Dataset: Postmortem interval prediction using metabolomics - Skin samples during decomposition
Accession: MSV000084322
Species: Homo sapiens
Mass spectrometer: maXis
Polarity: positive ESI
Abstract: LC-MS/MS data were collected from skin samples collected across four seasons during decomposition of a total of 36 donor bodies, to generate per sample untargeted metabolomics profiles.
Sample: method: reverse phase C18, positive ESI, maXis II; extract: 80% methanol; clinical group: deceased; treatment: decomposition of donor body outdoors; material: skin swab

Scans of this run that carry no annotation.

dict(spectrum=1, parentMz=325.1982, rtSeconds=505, data={
    325.201: 100,
    143.100: 9,
    323.312: 9,
    205.118: 8,
    271.127: 7,
    119.079: 7,
    269.141: 6,
    270.138: 5,
    87.934: 2
})

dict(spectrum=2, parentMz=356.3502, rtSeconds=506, data={
    356.350: 100,
    98.103: 19,
    332.243: 19,
    209.187: 19,
    189.131: 17,
    254.247: 17,
    184.070: 17,
    319.307: 17,
    97.105: 16,
    317.208: 16,
    226.210: 14,
    338.345: 13,
    111.129: 5
})

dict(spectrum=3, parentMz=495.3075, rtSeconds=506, data={
    495.304: 100,
    493.400: 16,
    492.413: 10,
    211.104: 8,
    210.121: 8,
    226.083: 8,
    419.350: 7,
    439.359: 7,
    349.103: 7,
    161.135: 6,
    452.365: 6,
    492.371: 6,
    363.313: 5,
    457.317: 5,
    434.179: 4,
    144.004: 4,
    337.198: 4,
    230.782: 3
})

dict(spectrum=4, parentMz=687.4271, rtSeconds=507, data={
    297.031: 100,
    483.217: 90,
    315.032: 88,
    427.154: 80,
    613.334: 66,
    425.148: 62,
    613.364: 58,
    313.024: 53,
    614.364: 42,
    179.035: 39,
    223.023: 39,
    249.002: 35,
    557.285: 31,
    371.087: 30,
    685.479: 28,
    372.095: 27,
    295.008: 27,
    269.027: 25
})

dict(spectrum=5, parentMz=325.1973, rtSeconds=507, data={
    325.195: 100,
    109.100: 11,
    305.170: 9,
    267.109: 8,
    185.133: 7,
    283.180: 5,
    283.726: 3
})

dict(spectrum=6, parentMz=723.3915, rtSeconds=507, data={
    723.385: 100,
    667.319: 27,
    555.208: 13,
    721.394: 13,
    721.445: 12,
    721.508: 9,
    499.150: 8,
    720.502: 8,
    499.088: 8,
    668.348: 8,
    611.278: 8,
    291.087: 7,
    180.075: 7,
    405.255: 7,
    159.118: 7,
    365.180: 6,
    125.096: 6,
    359.267: 6
})

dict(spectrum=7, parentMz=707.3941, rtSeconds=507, data={
    707.402: 100,
    365.143: 28,
    297.021: 12,
    651.353: 11,
    705.489: 10,
    251.071: 9,
    111.042: 9,
    605.310: 9,
    704.520: 9,
    705.531: 8,
    233.170: 8,
    705.390: 8,
    315.030: 8,
    219.137: 8,
    291.197: 8,
    99.085: 8,
    129.087: 7,
    183.100: 7
})

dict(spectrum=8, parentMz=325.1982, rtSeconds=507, data={
    325.199: 100,
    173.996: 10,
    269.228: 10,
    323.297: 10,
    161.126: 9,
    136.990: 8,
    179.096: 8,
    150.134: 8,
    310.265: 6,
    309.282: 6,
    223.128: 5,
    285.292: 5
})

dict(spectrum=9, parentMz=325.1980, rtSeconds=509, data={
    325.196: 100,
    323.191: 9,
    171.118: 8,
    270.000: 4
})

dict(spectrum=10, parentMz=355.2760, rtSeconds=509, data={
    355.279: 100,
    174.033: 19,
    319.243: 17,
    177.085: 16,
    259.072: 16,
    319.304: 14,
    217.065: 8,
    353.144: 4
})

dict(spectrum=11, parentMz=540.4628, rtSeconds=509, data={
    540.466: 100,
    138.092: 29,
    174.106: 27,
    384.384: 26,
    156.101: 22,
    282.287: 21,
    91.040: 19,
    83.047: 18,
    249.158: 18,
    537.536: 17,
    261.126: 17,
    109.102: 15,
    299.301: 14,
    537.481: 14,
    247.130: 14,
    261.074: 13,
    279.232: 13,
    167.096: 13
})

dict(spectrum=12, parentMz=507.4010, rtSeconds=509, data={
    223.136: 100,
    223.110: 49,
    311.294: 37,
    505.382: 32,
    211.174: 31,
    469.426: 28,
    224.122: 27,
    185.071: 26,
    243.100: 26,
    505.350: 25,
    209.119: 25,
    172.059: 23,
    282.278: 22,
    175.078: 22,
    337.254: 22,
    226.143: 21,
    477.363: 20,
    205.083: 19
})

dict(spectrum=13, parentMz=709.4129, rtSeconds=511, data={
    709.417: 100,
    707.407: 31,
    365.139: 16,
    653.365: 14,
    366.134: 13,
    707.344: 11,
    597.296: 8,
    580.278: 7,
    118.084: 7,
    637.432: 7,
    149.140: 6,
    203.130: 6,
    274.249: 6,
    596.272: 6,
    687.403: 6,
    691.462: 6,
    707.260: 6,
    706.662: 6
})

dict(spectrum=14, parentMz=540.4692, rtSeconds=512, data={
    540.468: 100,
    282.279: 19,
    117.073: 16,
    445.352: 16,
    538.420: 16,
    127.080: 15,
    504.383: 15,
    397.286: 15,
    125.061: 15,
    263.238: 14,
    537.551: 14,
    245.189: 12,
    522.419: 11,
    167.133: 11,
    261.143: 10,
    538.553: 10,
    337.068: 10,
    123.098: 9
})

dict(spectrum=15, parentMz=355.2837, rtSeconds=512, data={
    355.285: 100,
    335.260: 17,
    147.107: 14,
    353.282: 14,
    103.076: 12,
    111.081: 12,
    95.098: 5
})

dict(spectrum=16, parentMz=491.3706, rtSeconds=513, data={
    209.118: 100,
    168.114: 78,
    429.371: 63,
    489.353: 62,
    489.076: 61,
    307.048: 59,
    405.304: 53,
    441.341: 53,
    133.072: 51,
    489.312: 49,
    430.329: 48,
    193.150: 45,
    426.799: 39,
    447.292: 39,
    459.375: 24
})

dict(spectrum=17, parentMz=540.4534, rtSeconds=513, data={
    540.461: 100,
    281.281: 23,
    239.162: 19,
    282.298: 19,
    321.214: 18,
    115.033: 18,
    139.049: 18,
    283.275: 18,
    91.042: 16,
    181.114: 16,
    139.098: 15,
    165.081: 15,
    312.289: 14,
    251.160: 14,
    522.416: 14,
    407.268: 14,
    174.100: 14,
    209.158: 13
})

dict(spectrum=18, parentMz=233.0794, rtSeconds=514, data={
    233.077: 100,
    206.089: 7
})

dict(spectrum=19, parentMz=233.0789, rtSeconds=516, data={
    233.075: 100,
    190.903: 8,
    105.266: 7
})

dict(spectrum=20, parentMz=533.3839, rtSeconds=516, data={
    531.403: 100,
    335.220: 89,
    429.287: 79,
    284.168: 65,
    248.091: 64,
    277.103: 64,
    531.564: 56,
    473.407: 52,
    485.381: 49,
    227.136: 47,
    275.122: 47,
    487.838: 45,
    531.313: 41,
    518.474: 40,
    495.367: 37,
    500.390: 33,
    250.149: 28,
    327.919: 20
})

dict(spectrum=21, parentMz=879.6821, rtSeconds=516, data={
    451.337: 100,
    877.461: 55,
    451.376: 44,
    469.355: 42,
    470.376: 36,
    283.176: 27,
    429.379: 24,
    713.613: 21,
    430.366: 20,
    877.394: 20,
    291.182: 20,
    879.671: 19,
    447.300: 18,
    181.149: 18,
    445.154: 18,
    573.184: 18,
    351.190: 18,
    401.285: 18
})

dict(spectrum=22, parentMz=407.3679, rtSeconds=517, data={
    407.364: 100,
    229.222: 30,
    213.158: 30,
    405.294: 30,
    283.203: 29,
    257.228: 28,
    109.101: 27,
    135.084: 27,
    93.073: 24,
    229.055: 23,
    135.107: 21,
    203.175: 21,
    371.220: 21,
    203.146: 19,
    269.213: 17,
    325.299: 16,
    201.159: 13,
    391.191: 13
})

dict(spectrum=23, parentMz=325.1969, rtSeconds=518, data={
    325.195: 100,
    217.193: 6,
    323.092: 6,
    145.992: 5,
    225.146: 5,
    256.223: 5,
    249.152: 5,
    291.038: 5,
    323.308: 3,
    269.126: 2
})

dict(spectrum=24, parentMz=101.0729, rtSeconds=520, data={
    101.073: 100,
    100.079: 12
})

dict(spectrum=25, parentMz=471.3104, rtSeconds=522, data={
    469.307: 100,
    193.189: 89,
    469.350: 89,
    431.374: 72,
    469.395: 70,
    141.068: 68,
    295.300: 59,
    431.075: 58,
    191.183: 55,
    428.322: 52,
    285.282: 51,
    330.118: 49,
    468.356: 42,
    183.019: 28
})

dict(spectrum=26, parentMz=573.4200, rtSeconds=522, data={
    573.423: 100,
    317.172: 91,
    571.387: 44,
    318.156: 35,
    571.454: 32,
    111.018: 21,
    319.177: 20,
    195.118: 18,
    315.173: 17,
    199.095: 16,
    570.443: 16,
    187.127: 16,
    571.345: 15,
    297.226: 14,
    124.093: 14,
    164.922: 13,
    320.200: 13,
    283.263: 12
})

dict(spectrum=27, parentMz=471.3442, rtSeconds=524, data={
    471.342: 100,
    469.368: 35,
    217.124: 23,
    328.176: 23,
    295.296: 22,
    281.282: 21,
    123.065: 17,
    437.451: 16,
    345.349: 15,
    446.394: 14,
    351.354: 12,
    428.358: 8
})

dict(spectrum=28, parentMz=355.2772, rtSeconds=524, data={
    189.133: 100,
    231.202: 100,
    310.319: 93,
    143.093: 79,
    247.215: 72,
    249.071: 61,
    282.242: 56
})

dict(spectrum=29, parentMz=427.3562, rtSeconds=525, data={
    201.133: 100,
    409.346: 91,
    212.238: 89,
    121.066: 87,
    424.503: 86,
    271.238: 85,
    111.119: 82,
    186.958: 81,
    96.076: 78,
    425.336: 71,
    217.205: 69,
    411.358: 68,
    197.219: 67,
    191.168: 66,
    105.070: 65,
    209.156: 65,
    231.148: 65,
    381.339: 65
})

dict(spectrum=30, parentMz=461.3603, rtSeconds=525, data={
    419.352: 100,
    461.361: 54,
    420.359: 28,
    153.056: 21,
    154.059: 15,
    419.290: 12,
    420.325: 9,
    423.367: 8,
    231.181: 7,
    235.128: 7,
    167.064: 6,
    422.373: 6,
    423.314: 6,
    181.082: 6,
    445.308: 6,
    419.264: 6,
    187.143: 5,
    279.176: 5
})

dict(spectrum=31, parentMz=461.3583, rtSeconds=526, data={
    419.351: 100,
    153.061: 24,
    237.219: 14,
    183.071: 14,
    314.250: 11,
    394.335: 11,
    167.053: 11,
    401.202: 10,
    109.069: 9,
    312.221: 9,
    225.035: 9,
    459.349: 8,
    175.151: 8,
    421.348: 7,
    203.158: 7,
    459.293: 7,
    373.302: 7,
    202.124: 6
})

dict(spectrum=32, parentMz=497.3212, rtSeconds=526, data={
    497.318: 100,
    211.111: 16,
    241.122: 14,
    489.814: 14,
    157.101: 13,
    271.247: 13,
    494.370: 13,
    218.790: 10,
    237.166: 10,
    457.331: 10,
    477.392: 10,
    305.249: 10,
    326.816: 10,
    495.276: 9,
    211.134: 9,
    274.805: 9,
    281.239: 9,
    297.249: 8
})

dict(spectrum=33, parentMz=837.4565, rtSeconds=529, data={
    837.457: 100,
    523.336: 34,
    835.478: 32,
    283.256: 21,
    781.408: 18,
    277.998: 14,
    523.193: 13,
    523.292: 13,
    265.250: 12,
    488.321: 11,
    635.331: 11,
    175.136: 11,
    752.238: 11,
    512.527: 10,
    807.989: 10,
    319.015: 10,
    705.342: 10,
    782.379: 10
})

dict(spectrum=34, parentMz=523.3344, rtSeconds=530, data={
    523.339: 100,
    236.129: 22,
    380.939: 17,
    189.132: 14,
    209.115: 12,
    266.250: 12,
    520.473: 12,
    219.143: 11,
    249.187: 11,
    342.172: 11,
    211.151: 10,
    520.326: 10,
    249.156: 10,
    520.398: 10,
    520.441: 10,
    368.121: 9,
    235.132: 9,
    505.420: 8
})

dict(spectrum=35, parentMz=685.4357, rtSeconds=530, data={
    685.427: 100,
    175.135: 9,
    683.507: 9,
    117.094: 9,
    291.219: 6,
    665.463: 6,
    175.114: 5,
    308.097: 5,
    233.177: 4,
    541.355: 4,
    199.113: 3,
    333.302: 3,
    176.119: 3,
    195.144: 3,
    117.069: 3,
    426.339: 3,
    349.251: 3,
    407.223: 3
})

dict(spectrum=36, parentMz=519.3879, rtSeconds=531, data={
    233.114: 100,
    517.365: 67,
    235.131: 61,
    236.139: 54,
    313.245: 46,
    171.139: 39,
    205.088: 36,
    322.246: 34,
    167.071: 33,
    256.239: 33,
    167.117: 32,
    463.400: 31,
    247.167: 30,
    184.072: 30,
    241.142: 30,
    488.389: 29,
    219.079: 25,
    220.130: 23
})

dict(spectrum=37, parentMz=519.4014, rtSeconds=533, data={
    519.406: 100,
    517.395: 42,
    235.131: 31,
    233.110: 30,
    517.320: 23,
    238.053: 12,
    292.263: 12,
    327.171: 12,
    503.534: 10,
    337.122: 9,
    386.279: 9,
    517.189: 8,
    163.102: 8,
    235.075: 7,
    268.271: 7,
    501.500: 7,
    209.114: 7,
    492.414: 7
})

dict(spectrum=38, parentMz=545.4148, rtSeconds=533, data={
    261.146: 100,
    545.418: 80,
    262.147: 20,
    260.069: 8,
    197.088: 8,
    321.240: 6,
    542.108: 6,
    256.247: 5,
    261.079: 5,
    543.288: 5,
    541.404: 5,
    240.122: 5,
    529.374: 5,
    445.273: 5,
    447.308: 5,
    99.078: 5,
    419.280: 4,
    288.163: 4
})

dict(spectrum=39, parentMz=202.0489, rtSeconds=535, data={
    159.052: 100,
    160.036: 55,
    174.037: 44,
    177.946: 25
})

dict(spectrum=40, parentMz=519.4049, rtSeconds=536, data={
    235.133: 100,
    517.404: 95,
    247.145: 38,
    199.167: 38,
    234.857: 36,
    209.122: 35,
    110.066: 29,
    237.146: 29,
    283.001: 27,
    243.168: 22,
    185.084: 22,
    282.175: 21,
    429.291: 21,
    459.427: 21,
    117.078: 19,
    365.118: 19,
    499.392: 18,
    235.081: 18
})

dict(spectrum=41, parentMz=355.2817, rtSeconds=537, data={
    117.068: 100,
    222.015: 45,
    353.231: 44,
    331.127: 42,
    171.123: 38
})

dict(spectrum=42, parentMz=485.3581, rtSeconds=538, data={
    485.357: 100,
    201.085: 58,
    285.286: 23,
    465.339: 19,
    482.328: 19,
    466.422: 18,
    483.342: 17,
    365.376: 15,
    219.051: 14,
    139.149: 14,
    327.260: 13,
    313.132: 13,
    467.470: 10,
    467.333: 9
})

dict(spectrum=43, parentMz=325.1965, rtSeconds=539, data={
    325.196: 100,
    251.183: 8,
    323.182: 7,
    90.971: 7,
    121.097: 7,
    171.109: 7,
    309.229: 6,
    137.079: 6,
    180.176: 6,
    258.098: 6,
    97.104: 6,
    157.099: 5,
    279.912: 5,
    211.063: 4
})

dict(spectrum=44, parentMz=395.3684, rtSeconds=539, data={
    393.315: 100,
    395.368: 54,
    393.278: 30,
    145.105: 28,
    268.185: 25,
    337.093: 23,
    377.315: 22,
    199.131: 16,
    281.194: 16,
    225.159: 14,
    159.122: 14,
    268.160: 14,
    193.194: 13,
    224.163: 13,
    253.162: 13,
    161.136: 12,
    269.168: 12,
    180.180: 12
})

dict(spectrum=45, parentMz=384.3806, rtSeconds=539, data={
    384.377: 100,
    322.249: 20,
    195.173: 13,
    369.219: 11,
    366.366: 10,
    382.142: 8,
    382.856: 7,
    309.728: 6,
    215.079: 3
})

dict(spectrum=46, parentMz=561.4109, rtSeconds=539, data={
    561.417: 100,
    113.055: 13,
    243.144: 13,
    261.111: 11,
    225.154: 10,
    294.152: 10,
    185.157: 9,
    250.234: 9,
    321.240: 9,
    127.111: 9,
    163.109: 8,
    109.096: 7,
    111.118: 7,
    256.161: 7,
    283.265: 7,
    321.277: 7,
    559.384: 7,
    449.139: 7
})

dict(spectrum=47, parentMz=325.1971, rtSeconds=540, data={
    325.195: 100,
    136.998: 12,
    291.134: 10,
    284.897: 7,
    121.088: 4
})

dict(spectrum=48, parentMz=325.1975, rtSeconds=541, data={
    325.194: 100,
    323.175: 10,
    262.244: 8,
    203.084: 5,
    303.927: 5,
    284.267: 5,
    323.123: 4
})

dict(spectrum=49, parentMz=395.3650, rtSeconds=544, data={
    133.107: 100,
    393.302: 94,
    145.096: 50,
    337.113: 47,
    241.198: 45,
    123.117: 41,
    379.300: 40,
    133.059: 39,
    298.259: 38,
    247.182: 37,
    175.140: 36,
    377.330: 36,
    201.165: 35,
    131.076: 35,
    301.296: 34,
    377.293: 34,
    213.110: 32,
    109.107: 30
})

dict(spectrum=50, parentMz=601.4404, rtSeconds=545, data={
    317.173: 100,
    601.447: 89,
    599.399: 16,
    183.122: 13,
    317.102: 13,
    599.436: 12,
    156.156: 12,
    599.468: 11,
    315.161: 11,
    318.171: 11,
    230.076: 10,
    261.098: 10,
    97.103: 10,
    365.134: 10,
    365.154: 9,
    335.201: 9,
    120.097: 9,
    316.166: 8
})

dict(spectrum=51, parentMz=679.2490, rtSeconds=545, data={
    365.131: 100,
    337.112: 63,
    366.135: 51,
    677.468: 34,
    677.514: 21,
    367.159: 20,
    338.100: 20,
    101.068: 17,
    327.093: 16,
    340.327: 14,
    669.910: 14,
    337.048: 13,
    199.147: 13,
    186.084: 11,
    551.327: 11,
    401.222: 11,
    183.076: 10,
    267.168: 9
})

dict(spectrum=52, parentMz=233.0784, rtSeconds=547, data={
    233.079: 100,
    233.051: 23,
    233.001: 6,
    233.252: 3
})

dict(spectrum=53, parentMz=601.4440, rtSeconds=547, data={
    601.443: 100,
    317.174: 85,
    411.368: 14,
    318.177: 12,
    319.168: 11,
    296.197: 7,
    317.092: 6,
    365.107: 6,
    86.098: 6,
    333.202: 6,
    335.160: 6,
    279.248: 6,
    321.230: 6,
    538.445: 5,
    298.249: 5,
    415.214: 5,
    99.042: 5,
    170.117: 5
})

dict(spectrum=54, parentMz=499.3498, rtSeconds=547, data={
    175.113: 100,
    215.112: 74,
    418.406: 72,
    497.282: 67,
    163.080: 63,
    439.382: 63,
    189.165: 62,
    255.230: 56,
    472.378: 55,
    271.245: 52,
    215.038: 50,
    428.340: 49,
    183.121: 48,
    496.513: 46,
    307.254: 41,
    482.424: 35,
    496.373: 30,
    135.948: 26
})

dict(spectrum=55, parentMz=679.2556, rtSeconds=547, data={
    365.134: 100,
    337.109: 48,
    366.149: 14,
    677.524: 11,
    677.489: 9,
    367.137: 8,
    365.054: 7,
    661.505: 7,
    184.068: 7,
    676.494: 7,
    663.473: 7,
    419.223: 7,
    169.048: 6,
    184.035: 6,
    233.038: 6,
    676.522: 6,
    152.030: 6,
    337.050: 6
})

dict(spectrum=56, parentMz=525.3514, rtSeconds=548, data={
    525.351: 100,
    523.422: 8,
    419.332: 8,
    467.337: 8,
    283.273: 7,
    93.074: 6,
    206.121: 6,
    523.334: 5,
    281.243: 5,
    364.001: 5,
    509.396: 5,
    212.137: 5,
    181.087: 5,
    476.407: 5,
    522.423: 4,
    248.240: 4,
    260.274: 4,
    325.281: 4
})

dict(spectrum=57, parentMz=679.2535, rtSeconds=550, data={
    365.133: 100,
    337.104: 35,
    366.147: 31,
    337.084: 31,
    676.522: 14,
    679.245: 8,
    185.085: 8,
    355.965: 8,
    239.157: 8,
    95.054: 8,
    267.149: 8,
    663.438: 7,
    338.114: 7,
    677.549: 7,
    165.126: 7,
    366.069: 7,
    100.119: 7,
    259.190: 6
})

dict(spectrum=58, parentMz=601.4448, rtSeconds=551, data={
    317.173: 100,
    601.440: 94,
    318.175: 20,
    411.350: 10,
    599.438: 9,
    412.380: 7,
    365.138: 6,
    283.261: 5,
    411.298: 5,
    319.178: 4,
    318.127: 4,
    295.181: 4,
    347.263: 4,
    238.130: 3,
    261.095: 3,
    412.341: 3,
    436.962: 3,
    512.410: 3
})

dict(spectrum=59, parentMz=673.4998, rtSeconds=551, data={
    673.499: 100,
    184.074: 87,
    655.511: 48,
    335.220: 35,
    671.457: 34,
    223.133: 33,
    305.254: 32,
    586.414: 32,
    522.261: 29,
    633.499: 28,
    619.920: 27,
    338.111: 25,
    359.167: 24,
    535.374: 23,
    585.409: 23,
    560.412: 21,
    337.030: 21,
    391.237: 19
})

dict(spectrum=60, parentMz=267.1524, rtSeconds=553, data={
    267.152: 100,
    249.140: 25,
    233.045: 20,
    249.212: 13
})

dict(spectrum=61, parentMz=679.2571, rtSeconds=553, data={
    365.140: 100,
    366.142: 36,
    337.102: 28,
    338.105: 18,
    677.484: 17,
    184.076: 13,
    239.150: 11,
    337.065: 11,
    366.088: 10,
    677.557: 9,
    153.067: 8,
    588.327: 8,
    283.260: 8,
    523.444: 8,
    171.105: 7,
    137.139: 7,
    165.127: 7,
    233.079: 7
})

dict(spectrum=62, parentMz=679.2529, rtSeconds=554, data={
    365.134: 100,
    337.105: 50,
    338.097: 19,
    366.126: 12,
    242.185: 10,
    184.068: 9,
    676.531: 9,
    366.102: 9,
    145.104: 8,
    189.088: 8,
    662.628: 8,
    203.178: 8,
    243.098: 8,
    365.083: 8,
    607.367: 7,
    167.105: 7,
    461.340: 7,
    551.222: 7
})

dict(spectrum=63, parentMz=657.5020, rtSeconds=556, data={
    657.507: 100,
    655.494: 15,
    308.262: 10,
    443.902: 7,
    237.166: 7,
    227.120: 7,
    403.265: 7,
    401.206: 7,
    280.259: 6,
    432.308: 6,
    655.428: 6,
    319.223: 5,
    187.141: 5,
    634.400: 5,
    319.200: 5,
    362.286: 5,
    375.271: 5,
    399.229: 5
})

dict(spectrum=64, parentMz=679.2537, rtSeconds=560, data={
    365.137: 100,
    337.109: 46,
    366.135: 31,
    283.260: 26,
    677.564: 24,
    338.103: 12,
    676.612: 11,
    365.071: 10,
    339.301: 9,
    677.493: 8,
    379.374: 8,
    676.502: 8,
    185.067: 7,
    191.093: 6,
    93.054: 6,
    133.070: 6,
    265.254: 6,
    285.237: 6
})

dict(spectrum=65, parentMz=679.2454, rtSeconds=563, data={
    365.135: 100,
    283.264: 39,
    337.107: 27,
    366.138: 23,
    677.526: 16,
    337.064: 12,
    284.258: 9,
    338.107: 9,
    361.165: 8,
    676.510: 7,
    184.076: 6,
    676.609: 6,
    675.523: 6,
    136.079: 6,
    679.251: 5,
    189.127: 5,
    391.280: 5,
    219.211: 5
})

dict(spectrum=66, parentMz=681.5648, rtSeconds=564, data={
    681.564: 100,
    365.136: 99,
    337.104: 57,
    679.501: 27,
    366.135: 20,
    679.542: 20,
    338.101: 16,
    367.144: 12,
    381.246: 10,
    338.074: 10,
    678.531: 7,
    248.227: 7,
    408.373: 7,
    125.069: 6,
    340.276: 6,
    402.253: 6,
    340.190: 6,
    339.102: 6
})

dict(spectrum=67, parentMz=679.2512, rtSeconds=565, data={
    365.133: 100,
    337.108: 55,
    283.263: 26,
    338.105: 16,
    366.141: 15,
    676.505: 12,
    676.605: 12,
    677.624: 10,
    676.537: 9,
    361.243: 8,
    263.123: 7,
    296.255: 7,
    191.110: 6,
    124.066: 6,
    246.164: 6,
    308.273: 5,
    677.529: 5,
    337.022: 5
})

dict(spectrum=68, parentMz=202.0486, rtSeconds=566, data={
    202.042: 100,
    202.180: 11,
    201.139: 8,
    202.137: 6
})

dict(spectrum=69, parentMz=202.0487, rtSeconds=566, data={
    177.983: 100
})

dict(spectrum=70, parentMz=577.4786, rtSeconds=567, data={
    577.474: 100,
    575.458: 16,
    365.148: 12,
    223.135: 10,
    229.055: 10,
    173.110: 9,
    473.855: 9,
    337.072: 9,
    562.442: 9,
    533.063: 8,
    279.203: 7,
    233.086: 7,
    575.405: 7,
    189.095: 7,
    261.105: 7,
    267.148: 6,
    137.135: 6,
    563.370: 6
})

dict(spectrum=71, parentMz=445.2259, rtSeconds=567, data={
    443.342: 100,
    195.051: 87,
    181.118: 82,
    442.393: 72,
    403.179: 69,
    333.105: 65,
    389.163: 53,
    132.102: 49,
    443.298: 46,
    429.341: 43,
    392.345: 39,
    315.094: 38,
    371.158: 30
})

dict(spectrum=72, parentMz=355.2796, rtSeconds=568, data={
    353.319: 100,
    340.148: 93
})

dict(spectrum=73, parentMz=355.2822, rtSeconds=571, data={
    355.280: 100,
    193.194: 23,
    255.076: 17,
    338.283: 14,
    353.268: 12
})

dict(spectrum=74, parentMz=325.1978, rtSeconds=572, data={
    325.197: 100,
    307.156: 13,
    205.119: 9,
    263.892: 7,
    195.109: 7,
    323.181: 6,
    88.105: 5,
    262.219: 2
})
